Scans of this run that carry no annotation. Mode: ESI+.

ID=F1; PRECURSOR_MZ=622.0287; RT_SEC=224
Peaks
212.9139;0.036
241.9465;0.024
245.1078;0.022
246.9201;0.035
247.9328;0.050
249.0380;0.027
254.9287;0.039
265.9432;0.022
268.9852;0.026
269.9319;0.028
290.9258;0.025
311.9474;0.029
329.9543;0.030
373.9623;0.034
393.9733;0.029
414.1357;0.029
455.9523;0.023
455.9866;0.035
475.9887;0.023
540.0064;0.104
558.0206;0.032
622.0286;1.000

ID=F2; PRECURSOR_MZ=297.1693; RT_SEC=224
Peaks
83.0839;0.041
115.0551;0.058
117.0680;0.053
118.0878;0.042
130.0777;0.092
145.1010;0.319
149.0937;0.049
151.0788;0.078
152.1422;0.051
163.0746;0.263
171.0815;0.052
173.0928;0.054
182.0325;0.044
186.9873;0.042
189.0965;0.042
191.1076;0.919
192.1099;0.105
219.1021;1.000
220.1077;0.165
231.1000;0.045
239.1269;0.042
255.1225;0.045

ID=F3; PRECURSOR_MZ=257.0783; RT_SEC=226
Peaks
157.9842;0.106
163.1189;0.139
172.1011;0.081
181.0357;0.087
197.0430;0.123
197.1136;0.103
205.1228;0.100
211.1647;0.097
217.0101;0.045
221.9963;0.190
222.9443;0.081
251.0500;0.087
257.0780;1.000

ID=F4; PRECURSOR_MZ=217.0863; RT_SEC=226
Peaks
84.9609;0.126
97.0224;0.109
128.0589;0.201
128.9857;0.099
136.8842;0.187
146.9918;0.126
155.0596;0.153
156.9727;0.112
159.9725;0.177
163.0680;0.143
170.9138;0.109
172.9467;0.170
175.1021;0.146
176.9822;0.099
187.0787;0.105
193.9271;0.105
194.9436;0.122
195.0376;0.102
196.9581;0.102
204.9353;0.092
211.0164;0.112
217.0868;1.000

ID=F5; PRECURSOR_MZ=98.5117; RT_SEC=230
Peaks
76.9987;0.171
87.0031;1.000
95.0119;0.199
96.0080;0.208

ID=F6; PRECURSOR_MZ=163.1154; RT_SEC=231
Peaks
99.0076;0.156
99.0606;0.128
103.0581;0.163
105.9420;0.135
121.0432;0.118
123.0415;0.149
127.0952;0.122
128.0471;0.149
129.0473;0.073
135.0931;0.062
139.9801;0.108
140.0438;0.094
147.0027;0.083
147.1188;0.149
149.0620;0.153
149.0961;0.118
159.9630;0.080
163.1168;1.000

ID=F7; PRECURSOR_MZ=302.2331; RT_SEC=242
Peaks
80.9471;0.140
85.0285;0.994
98.9712;0.093
99.0451;0.101
129.0796;0.070
137.9626;0.076
147.1147;0.072
157.0219;0.122
159.0938;0.076
178.9385;0.126
207.0271;0.072
208.8215;0.101
213.0414;0.070
237.1069;0.091
243.1617;0.124
249.1822;0.070
252.0680;0.093
280.9932;0.074
283.2662;0.095
287.1326;0.074
292.7777;0.080
302.2304;1.000

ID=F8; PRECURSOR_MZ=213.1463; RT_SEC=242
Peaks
82.0757;0.053
84.9575;0.156
97.0643;0.092
97.1010;0.070
102.9657;0.060
107.0484;0.073
123.0803;0.062
125.9654;0.130
131.9272;0.077
131.9513;0.088
165.9781;0.077
172.9581;0.070
181.0507;0.070
190.0435;0.077
193.9316;0.068
194.1277;0.056
208.9701;0.070
213.1468;1.000

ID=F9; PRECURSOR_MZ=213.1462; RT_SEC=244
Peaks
84.9563;0.112
85.9591;0.132
99.0508;0.224
101.0662;0.148
111.0761;0.204
123.0792;0.136
125.9904;0.136
126.9896;0.132
149.9424;0.204
172.9588;0.140
181.1249;0.188
195.1265;0.180
195.1479;0.108
196.1391;0.092
202.0632;0.172
210.0318;0.188
213.1494;1.000

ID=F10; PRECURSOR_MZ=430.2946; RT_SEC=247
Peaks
76.0374;0.463
95.0860;0.427
133.1021;0.439
165.1315;0.683
216.1123;0.415
225.0357;0.634
241.0094;0.451
244.9081;0.488
267.0610;0.634
274.1089;0.415
285.1821;0.561
290.9623;0.415
306.2061;0.561
313.1621;1.000
321.2574;0.500
331.1193;0.524
375.0964;0.439
381.1828;0.415
387.1852;0.476
394.9487;0.439
412.2875;0.817
413.2880;0.659

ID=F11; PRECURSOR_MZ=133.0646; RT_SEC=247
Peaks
86.0961;0.229
90.9467;0.049
105.0715;0.085
113.9614;0.023
118.0485;0.114
122.0169;0.063
133.0661;1.000

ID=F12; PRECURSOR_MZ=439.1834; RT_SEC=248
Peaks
179.0741;0.154
180.0777;0.325
190.0662;0.131
192.0805;0.208
205.0795;0.152
206.0855;0.302
207.0899;1.000
208.0962;0.323
217.0307;0.293
245.1538;0.263
263.1622;0.146
339.1607;0.173
375.1360;0.420
377.1283;0.135
379.2264;0.137
393.1285;0.165
393.1566;0.161
403.1437;0.516
405.1391;0.278
421.1552;0.514
422.1654;0.394
423.1425;0.266

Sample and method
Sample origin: Homo sapiens
MS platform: maXis 4G
Preparation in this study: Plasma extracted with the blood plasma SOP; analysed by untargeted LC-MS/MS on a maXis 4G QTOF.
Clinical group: liver cirrhosis
Material: blood plasma
Project: Nobel twin study blood plasma
